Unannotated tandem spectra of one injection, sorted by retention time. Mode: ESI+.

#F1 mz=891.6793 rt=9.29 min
strong (>30%): 856.744 891.686
medium (5-30%): 574.489 602.521 576.505 600.506 874.755 573.487 601.518 575.502 578.521 838.733 604.536 599.503
weak (<5%): 577.515 504.343

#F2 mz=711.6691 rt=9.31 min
strong (>30%): 606.552 578.523 412.351 410.333 438.366 411.347 409.331 437.363
medium (5-30%): 59.063 577.519 605.552 592.539
weak (<5%): 424.349

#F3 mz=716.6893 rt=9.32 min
strong (>30%): 716.692 59.063
weak (<5%): 339.289

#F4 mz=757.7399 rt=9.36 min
strong (>30%): 757.739 100.114
medium (5-30%): 675.587 739.624 697.588
weak (<5%): 337.242 338.250 184.071 264.268 696.611 357.274 339.292 577.576 577.565 576.575

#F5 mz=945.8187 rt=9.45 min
strong (>30%): 887.728 570.333 359.315 569.330
medium (5-30%): 910.783 341.306 928.632 360.321 484.391 928.800 872.695 910.624 846.690 184.074 472.222 602.524 553.300 800.663

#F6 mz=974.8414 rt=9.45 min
strong (>30%): 100.113 875.722 872.708 264.268 914.627 689.637 690.636
medium (5-30%): 591.455 184.074 930.644 925.742 827.577 873.707 894.682 606.302 971.625 874.730 874.682

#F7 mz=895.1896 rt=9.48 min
strong (>30%): 835.617 711.624 836.619 712.624 895.195
medium (5-30%): 689.641 577.513 859.766 603.524 146.982 576.510 602.519 877.779 690.649 578.521 604.534 605.541 579.529

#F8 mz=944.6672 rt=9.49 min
strong (>30%): 886.724 569.331 599.504
medium (5-30%): 491.374 799.666 359.316 781.637 501.393 601.517 909.787 483.386 341.304 944.671 788.634 531.405 553.301 759.634 184.075

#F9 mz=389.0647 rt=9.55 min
strong (>30%): 195.037
medium (5-30%): 116.969 371.056 389.066
weak (<5%): 134.979

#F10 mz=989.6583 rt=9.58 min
strong (>30%): 989.661 195.037 795.648
medium (5-30%): 894.695 972.639 954.631 872.712
weak (<5%): 116.969 908.530 402.294 894.503

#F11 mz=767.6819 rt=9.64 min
strong (>30%): 767.683
medium (5-30%): 493.416 494.420 578.512 467.406 577.509 468.403 469.417 492.414 576.508
weak (<5%): 550.481 466.397 470.421 575.498 549.479 495.429 491.405 606.552

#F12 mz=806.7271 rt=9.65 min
strong (>30%): 59.063 691.653 100.113
medium (5-30%): 184.074 771.651 577.514 746.618 507.395 789.659 60.067 804.105
weak (<5%): 689.631 578.516

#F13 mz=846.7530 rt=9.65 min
strong (>30%): 661.612 184.074
weak (<5%): 100.113 788.614

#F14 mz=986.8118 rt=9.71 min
strong (>30%): 986.821
medium (5-30%): 551.502 313.275 523.469
weak (<5%): 887.733 401.289 429.314 822.659 285.244 239.238 792.655 713.570 926.659 896.727 383.275 429.331 926.606 88.076

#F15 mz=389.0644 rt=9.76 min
strong (>30%): 195.037 116.969
medium (5-30%): 371.056
weak (<5%): 389.069 134.979

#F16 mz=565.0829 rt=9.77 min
strong (>30%): 371.055
medium (5-30%): 195.036 329.010 565.081
weak (<5%): 310.997

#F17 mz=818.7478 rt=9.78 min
strong (>30%): 521.449 547.464 575.494 801.687 603.524 520.444 519.436 546.459 574.490 573.480 602.521 577.508 601.514 545.453 576.505 549.480 518.427 633.578

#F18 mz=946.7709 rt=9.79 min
strong (>30%): 946.770 601.519
medium (5-30%): 491.373 493.389 801.684 790.655 761.649 783.648 503.408 501.393 789.643
weak (<5%): 505.425 603.531 800.675 677.563 599.502 465.395 600.509

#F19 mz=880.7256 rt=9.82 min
strong (>30%): 880.735
medium (5-30%): 597.484 863.709 585.488 571.466 573.480 599.502 583.471
weak (<5%): 607.530 851.708 595.467 697.616 821.596 798.676 559.474 337.278 261.225 587.495

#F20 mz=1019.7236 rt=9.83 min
strong (>30%): 195.036 1019.722
medium (5-30%): 116.969

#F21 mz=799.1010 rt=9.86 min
strong (>30%): 411.046 217.018 521.452 547.466 605.071
medium (5-30%): 493.421 519.435 575.503 549.487 495.440 799.091 587.054 522.459 603.529 543.437 544.437 548.464
weak (<5%): 516.410

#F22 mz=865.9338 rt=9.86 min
strong (>30%): 606.544 578.519 605.537 577.509 848.729 565.478 848.824 552.513 591.490
medium (5-30%): 604.545 603.527 566.530 564.457 798.691 848.794 88.076 848.750 604.520

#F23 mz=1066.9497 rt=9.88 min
strong (>30%): 1048.904 872.709 640.623 1031.903
medium (5-30%): 622.612 1049.912 620.597 427.305 666.636 648.626 604.596 184.074
weak (<5%): 429.322 603.590

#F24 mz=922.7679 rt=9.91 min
strong (>30%): 922.764
medium (5-30%): 577.517 575.502 467.372 493.387 777.682 491.371 503.408 507.371 477.394 465.356 603.530 509.381 766.653
weak (<5%): 737.648 479.408 735.635 759.645

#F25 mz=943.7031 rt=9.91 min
strong (>30%): 943.697 195.037
medium (5-30%): 861.691 785.564 883.706 756.537 116.970 604.550 797.662
weak (<5%): 926.805 798.642 787.582 743.573 844.732 624.513 143.117 883.674

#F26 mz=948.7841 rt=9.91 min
strong (>30%): 948.781
medium (5-30%): 493.389 603.534 601.519 491.373 803.698 503.409 507.368 509.383 617.511 772.641 505.426 533.420
weak (<5%): 763.666 792.668 785.663 761.651 465.394

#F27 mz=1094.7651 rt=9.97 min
strong (>30%): 900.738 1076.930 1094.763
medium (5-30%): 650.633 649.627 184.072 648.628
weak (<5%): 428.308 427.305 1077.931 667.642 668.647

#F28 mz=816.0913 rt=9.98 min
strong (>30%): 184.074

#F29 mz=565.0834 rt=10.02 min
strong (>30%): 371.054
medium (5-30%): 195.036 329.008 565.084
weak (<5%): 310.996

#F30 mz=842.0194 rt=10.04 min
strong (>30%): 184.074 561.490
medium (5-30%): 823.710 549.482 535.476 507.422 842.015 509.442 629.991 545.455 575.498 563.505 535.447 521.459 575.528 547.465 533.450 533.474

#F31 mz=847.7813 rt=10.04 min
strong (>30%): 575.494 576.497 549.478 830.721 574.488 550.483 548.471 573.481 602.514 547.464 601.509
medium (5-30%): 577.507 578.511 551.492 604.530 552.496 603.524 572.469

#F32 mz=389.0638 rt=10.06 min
strong (>30%): 195.037 116.969
medium (5-30%): 371.056
weak (<5%): 389.067 134.979

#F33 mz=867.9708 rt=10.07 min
strong (>30%): 853.719 599.508 601.520 564.800 684.608 573.469
medium (5-30%): 593.514 864.976 594.515 612.881 579.516 578.541 313.269 184.075 593.503 580.541 568.535 250.257

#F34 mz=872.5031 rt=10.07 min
strong (>30%): 574.489 575.493 855.730 601.509 600.505 573.483 599.497 576.505 577.508
medium (5-30%): 598.490 572.473 184.074 602.521 603.524 854.728 837.719 597.485 571.471

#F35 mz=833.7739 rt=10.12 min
strong (>30%): 562.490 536.475 574.490 561.486 576.504 535.470 548.474 560.474 573.487
medium (5-30%): 588.505 534.458 816.714 547.469 575.500 559.469 533.456 587.501 590.521

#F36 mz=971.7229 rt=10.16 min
strong (>30%): 195.037 971.723
medium (5-30%): 911.711 116.967 846.547 889.719
weak (<5%): 622.279 902.703

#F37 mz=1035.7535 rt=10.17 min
strong (>30%): 195.037
medium (5-30%): 877.730 264.273 265.274 617.641 116.970
weak (<5%): 877.687 846.773

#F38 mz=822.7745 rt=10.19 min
strong (>30%): 549.478 577.508 551.492 548.474 550.490 576.505 525.477 524.474 523.465
medium (5-30%): 522.458 547.470 575.500 579.523 521.453 805.714 578.521 605.542

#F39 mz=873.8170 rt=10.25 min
strong (>30%): 576.501 856.739 575.498 602.517 574.487 600.502 573.483 601.515 599.500
medium (5-30%): 578.518 838.732 577.516 263.238 870.968 604.534 264.241
weak (<5%): 337.274 603.535

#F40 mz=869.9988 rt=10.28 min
strong (>30%): 537.496 561.489 575.498 535.468 184.074 563.493 575.518 589.521
medium (5-30%): 575.475 599.508 549.479 563.527 589.505 185.082 549.504 809.639 684.598 535.440

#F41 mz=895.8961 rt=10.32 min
strong (>30%): 563.498 575.498 561.481 587.499 601.517 589.513
medium (5-30%): 836.630 573.490 603.536 712.623 577.516 712.653 263.232 265.256 339.286 690.665 860.777 549.472

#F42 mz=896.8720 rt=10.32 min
strong (>30%): 551.502 623.501 599.505 879.739
medium (5-30%): 575.503 597.486 601.518 313.273 311.236 577.513

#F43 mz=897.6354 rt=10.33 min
strong (>30%): 552.505 551.503 600.505 624.504 599.501 880.743 601.515 897.636 623.497
medium (5-30%): 576.502 881.756 598.490 575.506 602.520 597.497 311.238 313.275 603.536

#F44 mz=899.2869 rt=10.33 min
strong (>30%): 601.514 599.500 602.520
medium (5-30%): 881.755 600.506 882.759 603.532 604.537
weak (<5%): 263.238

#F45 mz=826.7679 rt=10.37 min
strong (>30%): 826.765 552.495
medium (5-30%): 551.494 553.502 550.487 580.531 549.484 554.514 581.530 555.514 525.479 577.517 523.468 526.481 579.525
weak (<5%): 527.480 524.477 578.522

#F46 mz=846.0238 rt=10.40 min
strong (>30%): 184.074 661.606
medium (5-30%): 810.713 547.464 185.074 575.495 828.688 660.602 842.988 549.487 573.478 704.655

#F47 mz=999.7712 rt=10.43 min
strong (>30%): 195.036
medium (5-30%): 939.771 143.115 939.733 116.967
weak (<5%): 601.519 982.663 577.509

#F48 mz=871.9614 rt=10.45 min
strong (>30%): 184.074 574.485
medium (5-30%): 600.514 601.518 573.487 813.676 687.594 575.515 686.620 185.079 599.514 576.507
weak (<5%): 600.499 599.492

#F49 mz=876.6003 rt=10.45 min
strong (>30%): 577.510 576.506 603.525 602.522 578.521 579.524 575.503
medium (5-30%): 859.766 605.541 601.519 604.537
weak (<5%): 873.977 841.757

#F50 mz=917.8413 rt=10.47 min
strong (>30%): 613.891 612.885
medium (5-30%): 59.063 614.896

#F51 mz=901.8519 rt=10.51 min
strong (>30%): 602.518 601.515 604.533 884.774 603.531
medium (5-30%): 600.506 866.766 599.503 898.911 263.238 339.290 265.253
weak (<5%): 606.549 340.294

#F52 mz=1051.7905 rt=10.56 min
strong (>30%): 195.036 1051.781
medium (5-30%): 857.742 116.969

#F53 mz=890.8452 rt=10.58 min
strong (>30%): 591.526 590.521 603.526 593.540 592.536 602.521 605.540 604.537
medium (5-30%): 589.515 873.777 577.511 601.518 617.539 576.505 616.538

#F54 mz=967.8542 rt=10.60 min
strong (>30%): 967.855 882.758
medium (5-30%): 907.724 59.062 116.109
weak (<5%): 885.758 885.804

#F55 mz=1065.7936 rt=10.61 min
strong (>30%): 195.037 1065.806
medium (5-30%): 907.764 879.797 871.713 877.816 116.968 871.688 907.801
weak (<5%): 883.752 903.832 577.525

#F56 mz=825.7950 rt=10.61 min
strong (>30%): 552.506 551.504

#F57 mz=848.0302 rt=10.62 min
strong (>30%): 551.506 575.512 552.504 550.498 549.489 574.506 662.607 662.624 184.077 576.498 548.473 576.513
medium (5-30%): 573.500 668.676 574.588 602.520 662.651 184.067

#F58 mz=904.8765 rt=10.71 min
strong (>30%): 605.538 604.534 603.529 602.521 607.554 606.554
medium (5-30%): 887.796 601.518 901.918
weak (<5%): 265.253

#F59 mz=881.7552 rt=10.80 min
strong (>30%): 580.531 579.526 607.556 608.558 581.539 582.542 578.521 606.552
medium (5-30%): 577.518 605.550

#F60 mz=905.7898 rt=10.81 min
strong (>30%): 606.548 605.545 604.533 603.530
medium (5-30%): 632.567 578.520 577.517 888.806 631.563 265.253 902.925

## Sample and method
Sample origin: Mus musculus
Method: QTOF positive mode
Treatment: high-fat diet (54% kcal lard)
Time: 36 weeks of age
Strain: BTBR
Material: sciatic nerve
Genotype: wild type
Project: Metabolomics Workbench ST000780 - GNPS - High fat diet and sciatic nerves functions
